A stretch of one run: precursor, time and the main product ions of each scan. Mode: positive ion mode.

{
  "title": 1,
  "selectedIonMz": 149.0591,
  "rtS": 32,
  "msms": [[84.046, 72], [85.084, 61], [91.056, 123], [93.069, 53], [102.927, 48], [103.053, 166], [105.033, 128], [105.046, 104], [107.047, 78], [121.066, 67], [126.959, 61], [130.002, 80], [130.051, 59], [131.049, 70], [131.999, 158], [134.997, 61], [144.944, 83], [149.058, 1000]]
}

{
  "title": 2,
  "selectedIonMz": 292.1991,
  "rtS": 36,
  "msms": [[75.091, 71], [115.953, 62], [146.997, 164], [147.046, 376], [148.012, 111], [149.009, 139], [154.086, 96], [181.008, 105], [203.115, 62], [203.237, 127], [204.098, 472], [205.010, 62], [205.106, 142], [209.121, 62], [221.128, 170], [247.012, 83], [259.163, 86], [266.015, 80], [275.181, 343], [280.939, 62], [290.149, 127], [292.201, 1000]]
}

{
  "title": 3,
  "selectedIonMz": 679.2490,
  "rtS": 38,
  "msms": [[123.056, 67], [126.027, 67], [174.037, 63], [337.061, 67], [337.099, 386], [338.104, 63], [355.132, 77], [363.174, 51], [364.745, 60], [365.134, 1000], [365.947, 53], [366.140, 219], [367.175, 53], [386.969, 51], [399.135, 56], [438.145, 56], [455.059, 56], [496.928, 51], [512.505, 53], [523.544, 63], [544.450, 58], [578.042, 56]]
}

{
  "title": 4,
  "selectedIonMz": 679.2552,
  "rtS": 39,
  "msms": [[219.091, 51], [272.058, 51], [291.024, 67], [318.829, 62], [327.133, 58], [337.027, 85], [337.103, 383], [338.037, 65], [338.109, 81], [365.036, 55], [365.133, 1000], [365.452, 60], [366.143, 214], [383.310, 94], [394.910, 60], [417.507, 58], [431.040, 60], [441.992, 58], [443.976, 69], [467.010, 88], [530.620, 55], [613.183, 55]]
}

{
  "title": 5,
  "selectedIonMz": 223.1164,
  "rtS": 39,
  "msms": [[79.058, 27], [117.058, 34], [118.062, 42], [119.071, 128], [120.077, 26], [131.053, 46], [131.087, 21], [132.080, 20], [143.000, 20], [149.066, 24], [158.096, 254], [159.099, 28], [173.918, 26], [176.107, 1000], [177.112, 109], [223.114, 59]]
}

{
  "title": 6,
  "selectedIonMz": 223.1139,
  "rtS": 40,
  "msms": [[105.069, 23], [117.059, 31], [118.065, 30], [119.075, 62], [130.064, 46], [143.073, 27], [158.096, 134], [176.107, 1000], [177.109, 104]]
}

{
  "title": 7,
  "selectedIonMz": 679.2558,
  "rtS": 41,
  "msms": [[220.940, 37], [258.979, 68], [308.836, 33], [336.719, 42], [337.058, 63], [337.102, 282], [338.112, 221], [350.147, 59], [357.134, 42], [365.133, 1000], [365.665, 57], [366.135, 215], [367.147, 42], [475.115, 42], [502.936, 41], [542.006, 50], [546.947, 52], [592.979, 41], [603.763, 50], [619.059, 44], [667.115, 41], [677.329, 35]]
}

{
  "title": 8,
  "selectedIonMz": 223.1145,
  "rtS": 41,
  "msms": [[118.066, 62], [119.073, 91], [120.079, 23], [130.062, 44], [131.048, 25], [143.073, 42], [158.095, 119], [159.096, 31], [176.107, 1000], [177.111, 96], [223.111, 47]]
}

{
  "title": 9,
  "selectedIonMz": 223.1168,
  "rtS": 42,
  "msms": [[95.084, 37], [103.054, 24], [117.068, 21], [119.072, 79], [120.075, 20], [130.061, 40], [158.097, 109], [176.107, 1000], [177.110, 94], [223.118, 34]]
}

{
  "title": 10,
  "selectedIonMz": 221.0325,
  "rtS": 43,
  "msms": [[117.058, 32], [123.024, 55], [130.062, 48], [131.083, 32], [135.950, 31], [142.088, 31], [143.072, 51], [148.061, 32], [148.110, 31], [158.096, 328], [176.107, 1000], [177.115, 133], [193.001, 36], [196.935, 51], [197.023, 50], [200.036, 51]]
}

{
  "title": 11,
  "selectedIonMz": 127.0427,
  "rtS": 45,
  "msms": [[78.996, 184], [80.053, 311], [82.064, 223], [84.956, 1000], [102.968, 223], [103.945, 301], [114.031, 388]]
}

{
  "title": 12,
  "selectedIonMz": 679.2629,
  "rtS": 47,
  "msms": [[83.018, 63], [163.073, 46], [226.080, 100], [322.866, 54], [337.103, 522], [338.111, 98], [339.099, 94], [342.870, 59], [343.831, 59], [365.135, 1000], [366.140, 374], [389.972, 67], [400.472, 65], [404.923, 61], [465.113, 46], [486.754, 67], [495.001, 48], [527.948, 48], [572.851, 59], [636.863, 50], [644.552, 52], [645.792, 63]]
}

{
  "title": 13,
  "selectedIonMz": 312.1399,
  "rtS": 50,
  "msms": [[97.099, 37], [116.072, 51], [124.028, 67], [131.064, 56], [148.077, 51], [149.058, 1000], [150.062, 56], [167.055, 53], [182.993, 49], [213.127, 128], [242.007, 39], [248.129, 96], [251.167, 46], [252.057, 56], [275.204, 47], [276.128, 40], [277.018, 49], [285.041, 40], [293.194, 39], [294.135, 147], [303.071, 39], [310.172, 40]]
}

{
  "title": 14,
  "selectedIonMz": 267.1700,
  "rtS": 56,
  "msms": [[98.980, 100], [105.029, 208], [116.081, 88], [129.055, 103], [137.060, 405], [147.042, 88], [168.065, 76], [181.096, 112], [186.022, 103], [193.018, 278], [197.010, 221], [208.053, 76], [211.029, 248], [213.036, 160], [220.098, 106], [229.036, 91], [250.145, 242], [251.111, 106], [254.069, 82], [257.035, 187], [258.034, 82], [267.166, 1000]]
}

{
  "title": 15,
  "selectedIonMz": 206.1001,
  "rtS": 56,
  "msms": [[105.033, 95], [106.041, 37], [117.060, 47], [118.055, 35], [121.008, 50], [123.048, 62], [132.079, 43], [142.063, 101], [143.072, 47], [144.081, 163], [145.075, 64], [146.059, 414], [147.067, 52], [152.009, 54], [159.093, 99], [170.058, 45], [181.950, 68], [188.070, 1000], [189.064, 37], [195.050, 60], [197.009, 49], [201.926, 56]]
}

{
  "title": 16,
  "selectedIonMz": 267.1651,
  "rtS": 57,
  "msms": [[105.031, 219], [120.051, 232], [121.026, 226], [122.032, 226], [137.062, 290], [138.067, 142], [179.073, 155], [192.113, 168], [193.025, 284], [201.011, 387], [201.046, 368], [204.081, 155], [209.137, 142], [211.024, 310], [212.164, 142], [231.037, 142], [231.130, 277], [237.022, 148], [250.115, 155], [250.141, 1000], [251.146, 232], [255.721, 155]]
}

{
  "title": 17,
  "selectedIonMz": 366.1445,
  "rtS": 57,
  "msms": [[186.992, 144], [191.177, 115], [194.928, 144], [205.043, 109], [224.110, 126], [238.001, 155], [247.130, 144], [250.093, 103], [256.956, 98], [263.003, 132], [277.129, 144], [279.011, 299], [314.663, 109], [322.135, 132], [324.005, 109], [339.210, 103], [339.245, 132], [359.346, 109], [364.193, 103], [366.141, 1000]]
}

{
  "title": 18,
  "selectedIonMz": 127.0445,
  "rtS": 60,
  "msms": [[81.019, 121], [84.959, 1000], [99.042, 214], [100.990, 157], [107.956, 307], [108.049, 229], [109.024, 136], [110.058, 136], [113.958, 114], [120.984, 179]]
}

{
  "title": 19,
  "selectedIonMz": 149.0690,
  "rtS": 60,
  "msms": [[80.985, 109], [84.958, 70], [88.983, 87], [89.008, 135], [104.997, 91], [105.033, 1000], [122.015, 91], [129.071, 113], [130.052, 122], [132.004, 78], [133.036, 109], [139.052, 135]]
}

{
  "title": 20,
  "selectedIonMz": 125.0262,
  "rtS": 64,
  "msms": [[77.043, 247], [83.052, 382], [84.045, 180], [84.959, 1000], [109.002, 225]]
}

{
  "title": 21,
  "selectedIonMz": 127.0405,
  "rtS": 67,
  "msms": [[84.045, 61], [84.961, 223], [102.971, 95], [108.044, 175], [109.028, 57], [110.035, 52], [110.058, 80], [127.039, 1000]]
}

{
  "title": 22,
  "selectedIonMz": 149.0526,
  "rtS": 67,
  "msms": [[77.038, 100], [104.890, 142], [105.031, 1000], [114.971, 112], [132.002, 233], [134.044, 125], [139.021, 121]]
}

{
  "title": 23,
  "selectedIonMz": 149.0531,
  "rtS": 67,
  "msms": [[84.961, 76], [97.015, 119], [99.003, 87], [102.060, 85], [105.033, 1000], [106.035, 58], [113.058, 55], [116.975, 58], [118.012, 79], [124.032, 87], [126.016, 131], [128.020, 105], [129.026, 82], [131.956, 87], [132.088, 117], [139.032, 79]]
}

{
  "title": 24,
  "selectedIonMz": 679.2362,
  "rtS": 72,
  "msms": [[233.073, 65], [253.997, 96], [275.079, 62], [330.987, 62], [333.989, 74], [337.106, 913], [337.216, 96], [338.107, 155], [343.018, 71], [363.779, 99], [365.017, 81], [365.137, 1000], [366.140, 238], [367.143, 68], [393.828, 90], [477.998, 90], [486.361, 77], [509.964, 65], [522.929, 105], [525.957, 71], [536.234, 77], [577.284, 133]]
}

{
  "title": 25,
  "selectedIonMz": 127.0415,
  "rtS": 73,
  "msms": [[84.045, 86], [84.960, 143], [102.968, 121], [120.982, 97], [124.021, 33], [127.039, 1000]]
}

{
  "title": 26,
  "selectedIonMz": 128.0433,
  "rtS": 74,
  "msms": [[81.070, 585], [82.064, 1000], [84.959, 566]]
}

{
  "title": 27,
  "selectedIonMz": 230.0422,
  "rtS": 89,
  "msms": [[83.052, 74], [90.056, 65], [144.988, 53], [155.071, 65], [169.089, 74], [181.950, 68], [183.121, 86], [205.967, 65], [210.041, 53], [222.020, 89], [230.040, 1000]]
}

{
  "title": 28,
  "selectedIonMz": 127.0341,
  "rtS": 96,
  "msms": [[84.041, 273], [84.958, 1000], [98.067, 530], [102.971, 667], [107.977, 485], [110.976, 303], [120.978, 288]]
}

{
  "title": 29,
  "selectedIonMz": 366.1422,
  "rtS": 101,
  "msms": [[112.078, 221], [149.057, 205], [174.910, 148], [184.950, 189], [193.194, 131], [224.072, 197], [242.989, 164], [254.834, 156], [267.095, 148], [269.040, 148], [270.926, 271], [285.135, 238], [301.102, 172], [303.886, 139], [323.996, 180], [333.254, 279], [337.198, 328], [339.224, 189], [342.028, 189], [363.977, 213], [366.146, 1000]]
}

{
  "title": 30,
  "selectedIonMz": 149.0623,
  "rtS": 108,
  "msms": [[77.038, 12], [84.039, 15], [90.899, 18], [97.027, 38], [97.992, 12], [105.033, 138], [114.967, 16], [116.997, 14], [117.030, 19], [122.018, 12], [125.049, 20], [130.008, 11], [130.089, 16], [132.007, 22], [146.999, 15], [149.059, 1000]]
}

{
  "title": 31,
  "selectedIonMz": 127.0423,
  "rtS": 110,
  "msms": [[81.033, 127], [84.041, 57], [84.959, 179], [88.022, 73], [102.969, 135], [109.035, 78], [110.011, 49], [127.039, 1000]]
}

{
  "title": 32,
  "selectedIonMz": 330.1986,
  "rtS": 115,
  "msms": [[86.096, 36], [98.057, 53], [105.037, 28], [115.045, 21], [120.084, 22], [121.030, 30], [126.053, 40], [127.052, 22], [147.046, 28], [149.058, 1000], [150.060, 28], [156.078, 79], [165.052, 21], [177.093, 32], [183.152, 39], [211.143, 36], [223.151, 22], [272.086, 24], [274.154, 50], [280.902, 22], [285.058, 25], [318.140, 21]]
}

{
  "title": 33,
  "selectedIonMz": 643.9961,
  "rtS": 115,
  "msms": [[138.053, 828], [204.042, 771], [204.088, 514], [245.952, 514], [302.843, 1000], [337.104, 914], [343.142, 628], [357.003, 743], [368.000, 857], [377.010, 743], [445.859, 657], [490.033, 628], [518.008, 628], [518.595, 657], [541.968, 657], [594.144, 714], [598.077, 600], [602.054, 543], [623.811, 714], [627.431, 743], [641.021, 743], [641.519, 914]]
}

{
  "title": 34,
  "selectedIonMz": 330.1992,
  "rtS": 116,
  "msms": [[98.061, 55], [105.032, 63], [110.074, 38], [126.057, 39], [149.060, 1000], [150.063, 28], [156.081, 40], [171.154, 21], [182.033, 24], [211.147, 23], [213.085, 21], [225.124, 26], [249.071, 30], [255.147, 38], [274.156, 49], [293.059, 21]]
}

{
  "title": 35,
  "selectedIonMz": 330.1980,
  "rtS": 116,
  "msms": [[85.028, 29], [86.095, 155], [94.891, 37], [103.055, 29], [105.034, 129], [120.080, 59], [149.060, 1000], [150.063, 45], [156.077, 89], [163.108, 32], [176.088, 28], [183.149, 80], [211.144, 65], [236.017, 26], [255.147, 33], [274.155, 115], [277.161, 26], [283.145, 27], [290.797, 29], [294.181, 48], [316.132, 42], [330.202, 136]]
}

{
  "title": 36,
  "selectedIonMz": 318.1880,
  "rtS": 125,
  "msms": [[106.036, 60], [137.994, 100], [148.826, 80], [149.061, 1000], [150.061, 602], [151.066, 120], [159.028, 74], [177.057, 84], [180.983, 77], [189.004, 67], [195.106, 97], [237.051, 77], [240.983, 114], [245.220, 97], [246.112, 130], [257.122, 74], [266.928, 80], [266.968, 124], [285.051, 137], [299.060, 64], [316.211, 77], [318.192, 271]]
}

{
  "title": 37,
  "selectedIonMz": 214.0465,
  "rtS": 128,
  "msms": [[84.958, 168], [111.082, 58], [120.979, 89], [125.987, 161], [143.997, 120], [162.002, 82], [165.092, 72], [180.071, 79], [195.030, 55], [198.007, 82], [208.978, 82], [209.112, 99], [214.049, 1000]]
}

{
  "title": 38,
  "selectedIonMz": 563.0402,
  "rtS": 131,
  "msms": [[156.012, 143], [166.095, 45], [199.956, 56], [248.097, 43], [271.025, 56], [293.015, 1000], [293.138, 60], [294.016, 163], [294.110, 69], [294.258, 45], [295.011, 96], [313.216, 51], [352.290, 79], [381.037, 45], [401.906, 56], [425.521, 54], [427.201, 54], [445.059, 60], [447.182, 49], [525.216, 45], [528.095, 77], [546.958, 58]]
}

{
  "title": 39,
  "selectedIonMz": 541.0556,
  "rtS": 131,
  "msms": [[108.046, 62], [115.014, 42], [141.002, 54], [156.011, 600], [157.014, 92], [158.006, 75], [243.147, 38], [271.029, 1000], [271.140, 38], [272.035, 182], [273.026, 123], [293.018, 45], [337.111, 77], [348.023, 41], [355.088, 55], [363.009, 59], [370.099, 38], [425.929, 41], [430.482, 42], [464.528, 53], [479.103, 59], [486.663, 42]]
}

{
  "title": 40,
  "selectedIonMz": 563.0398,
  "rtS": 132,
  "msms": [[141.071, 42], [187.132, 34], [217.011, 36], [217.079, 43], [223.999, 40], [249.117, 70], [253.125, 34], [272.037, 54], [292.065, 40], [293.013, 1000], [293.054, 57], [293.169, 35], [294.015, 147], [295.007, 103], [325.152, 36], [336.012, 35], [337.101, 49], [360.719, 53], [403.185, 42], [439.817, 46], [467.984, 46], [521.959, 34]]
}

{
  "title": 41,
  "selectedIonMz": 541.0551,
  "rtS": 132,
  "msms": [[92.051, 32], [110.073, 27], [116.029, 33], [156.011, 510], [157.017, 56], [158.005, 52], [217.123, 36], [251.127, 34], [268.087, 41], [271.032, 1000], [272.033, 73], [273.026, 112], [317.077, 34], [327.298, 40], [328.967, 33], [345.001, 48], [351.662, 28], [363.013, 28], [394.977, 30], [445.120, 28], [462.004, 30], [476.045, 36]]
}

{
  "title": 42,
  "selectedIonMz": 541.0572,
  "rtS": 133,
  "msms": [[92.047, 55], [156.012, 605], [156.992, 59], [157.098, 68], [185.103, 80], [192.102, 51], [245.946, 61], [251.046, 53], [267.939, 51], [268.091, 51], [271.031, 1000], [272.042, 76], [274.031, 108], [314.100, 55], [338.114, 84], [347.121, 55], [347.150, 53], [350.093, 70], [383.128, 57], [413.988, 68], [494.186, 61], [509.486, 57]]
}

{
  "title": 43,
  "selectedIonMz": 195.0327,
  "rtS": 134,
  "msms": [[84.958, 468], [89.058, 510], [105.033, 595], [120.086, 766], [121.028, 1000], [123.053, 468], [135.044, 915], [140.981, 532], [147.955, 340], [154.966, 447], [170.175, 383], [172.945, 532], [179.041, 404], [179.081, 489]]
}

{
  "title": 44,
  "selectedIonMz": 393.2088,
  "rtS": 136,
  "msms": [[84.042, 59], [136.061, 61], [140.981, 82], [141.062, 61], [149.023, 66], [216.089, 270], [219.018, 63], [229.096, 68], [230.103, 85], [240.134, 59], [251.008, 63], [251.027, 59], [260.208, 101], [279.819, 87], [298.072, 70], [300.120, 103], [317.004, 59], [338.155, 61], [361.798, 66], [368.987, 61], [373.097, 73], [393.206, 1000]]
}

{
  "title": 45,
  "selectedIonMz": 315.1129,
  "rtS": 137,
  "msms": [[105.033, 101], [121.098, 27], [149.059, 1000], [150.061, 123]]
}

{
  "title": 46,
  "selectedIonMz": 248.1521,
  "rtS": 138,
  "msms": [[84.079, 44], [101.064, 59], [112.110, 97], [113.072, 83], [119.050, 137], [120.059, 74], [129.138, 45], [147.041, 69], [153.101, 51], [155.118, 289], [181.071, 44], [182.069, 73], [195.039, 80], [209.065, 51], [225.091, 1000], [226.095, 45], [227.098, 80], [228.065, 73], [229.198, 228], [230.212, 54], [232.171, 48], [248.151, 494]]
}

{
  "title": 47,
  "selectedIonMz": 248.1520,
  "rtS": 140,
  "msms": [[84.081, 81], [101.071, 40], [112.112, 48], [115.104, 43], [119.050, 79], [120.057, 42], [129.139, 47], [153.067, 37], [155.117, 252], [156.120, 38], [203.225, 53], [210.067, 63], [211.104, 43], [212.180, 43], [225.091, 1000], [226.092, 136], [227.098, 40], [227.148, 193], [229.201, 452], [230.207, 67], [240.138, 46], [248.151, 946]]
}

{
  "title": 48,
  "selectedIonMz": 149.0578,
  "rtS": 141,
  "msms": [[105.000, 20], [105.032, 210], [132.004, 58], [137.035, 23], [149.059, 1000]]
}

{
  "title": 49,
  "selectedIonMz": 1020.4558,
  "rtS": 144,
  "msms": [[126.057, 101], [205.088, 115], [213.122, 382], [273.139, 111], [297.114, 108], [337.108, 208], [340.134, 118], [356.172, 181], [371.199, 139], [441.186, 122], [459.206, 188], [567.257, 160], [644.279, 160], [671.320, 101], [699.074, 108], [721.581, 111], [763.564, 122], [842.515, 111], [861.289, 111], [874.397, 410], [875.372, 208], [1020.454, 1000]]
}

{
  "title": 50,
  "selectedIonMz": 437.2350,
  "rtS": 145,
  "msms": [[120.081, 55], [129.065, 68], [138.133, 73], [146.858, 79], [175.115, 60], [204.079, 60], [227.116, 73], [231.060, 58], [235.162, 55], [297.788, 58], [301.031, 71], [303.145, 65], [307.835, 55], [308.884, 58], [329.235, 73], [340.037, 68], [369.980, 71], [376.973, 73], [407.745, 113], [411.465, 94], [428.512, 134], [437.234, 1000]]
}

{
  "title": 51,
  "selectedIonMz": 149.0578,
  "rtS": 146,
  "msms": [[86.015, 20], [91.060, 20], [105.035, 166], [106.042, 19], [122.022, 17], [123.081, 30], [127.000, 22], [128.017, 24], [137.062, 21], [139.014, 31], [149.059, 1000]]
}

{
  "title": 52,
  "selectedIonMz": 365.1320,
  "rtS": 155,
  "msms": [[85.064, 47], [110.076, 41], [116.079, 72], [132.043, 39], [148.045, 55], [157.017, 50], [195.045, 64], [197.037, 39], [199.042, 50], [219.904, 47], [229.109, 45], [244.102, 48], [245.095, 52], [255.152, 41], [285.186, 79], [296.135, 52], [325.931, 45], [337.213, 47], [348.146, 43], [362.804, 55], [363.285, 57], [365.136, 1000]]
}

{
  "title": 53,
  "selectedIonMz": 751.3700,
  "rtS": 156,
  "msms": [[126.055, 188], [138.056, 708], [168.064, 280], [181.100, 134], [186.077, 272], [199.106, 149], [204.087, 394], [234.106, 151], [294.179, 79], [366.140, 1000], [367.142, 121], [368.147, 136], [391.087, 87], [442.109, 94], [500.833, 134], [527.286, 97], [545.224, 77], [545.290, 220], [569.228, 82], [637.138, 99], [644.008, 87], [670.339, 230]]
}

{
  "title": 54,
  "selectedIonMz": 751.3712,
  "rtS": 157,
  "msms": [[98.058, 73], [126.058, 131], [127.038, 67], [138.055, 435], [140.058, 62], [168.066, 193], [187.147, 61], [199.106, 64], [204.087, 833], [205.091, 84], [217.077, 64], [294.179, 153], [366.138, 1000], [367.148, 115], [368.141, 131], [407.168, 75], [545.292, 90], [589.322, 98], [591.730, 58], [670.352, 90], [731.272, 98], [751.367, 78]]
}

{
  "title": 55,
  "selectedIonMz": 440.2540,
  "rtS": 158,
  "msms": [[147.044, 566], [148.043, 170], [158.128, 85], [175.084, 97], [184.936, 67], [204.100, 100], [206.116, 491], [218.114, 92], [247.001, 87], [275.939, 90], [281.085, 85], [292.201, 105], [294.184, 92], [294.215, 259], [301.166, 85], [315.180, 97], [349.058, 85], [360.077, 82], [361.159, 80], [383.985, 72], [405.105, 80], [440.260, 1000]]
}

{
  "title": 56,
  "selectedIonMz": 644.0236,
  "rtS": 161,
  "msms": [[127.075, 433], [173.092, 761], [175.089, 433], [183.979, 418], [261.067, 418], [299.139, 448], [337.110, 478], [349.970, 582], [378.965, 493], [410.922, 433], [427.449, 448], [436.173, 463], [490.237, 448], [525.883, 463], [535.835, 448], [606.542, 552], [622.026, 448], [622.907, 433], [636.336, 478], [641.004, 567], [641.658, 642], [642.335, 1000]]
}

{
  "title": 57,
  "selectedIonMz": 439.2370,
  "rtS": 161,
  "msms": [[119.048, 97], [120.051, 100], [120.087, 85], [147.044, 1000], [148.045, 102], [192.942, 85], [198.964, 92], [201.054, 124], [204.103, 457], [225.127, 83], [256.057, 246], [275.179, 190], [291.066, 107], [292.200, 737], [293.209, 92], [294.224, 100], [303.181, 131], [339.144, 92], [375.137, 85], [422.162, 88], [437.052, 88], [439.243, 630]]
}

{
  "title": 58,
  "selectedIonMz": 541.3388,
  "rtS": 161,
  "msms": [[90.973, 659], [117.096, 636], [127.033, 523], [135.019, 682], [149.060, 613], [171.145, 727], [199.104, 659], [206.118, 954], [207.122, 1000], [274.091, 568], [284.740, 636], [285.065, 750], [305.144, 523], [324.097, 613], [363.146, 591], [425.240, 909], [435.097, 613], [443.037, 727], [455.110, 591], [476.459, 954], [495.197, 591], [535.726, 545]]
}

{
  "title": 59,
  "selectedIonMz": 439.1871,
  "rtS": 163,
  "msms": [[98.060, 82], [146.166, 78], [147.043, 938], [201.056, 318], [203.119, 138], [204.102, 410], [206.118, 256], [221.125, 124], [256.057, 132], [263.068, 82], [274.196, 101], [275.173, 148], [276.179, 120], [277.199, 95], [291.063, 82], [292.203, 462], [293.203, 124], [294.216, 247], [323.092, 225], [395.698, 97], [422.155, 132], [439.191, 1000]]
}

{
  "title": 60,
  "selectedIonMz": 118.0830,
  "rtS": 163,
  "msms": [[100.111, 23], [111.094, 29], [118.086, 1000]]
}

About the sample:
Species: Homo sapiens
Acquired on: impact
Sample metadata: time: day 6; clinical group: healthy; extract: ethanol-water (9:1); material: feces; method: C18 reverse phase, ESI positive, Maxis Impact HD
Dataset: Malawi Legume Study
Tags: Stool, metabolomics
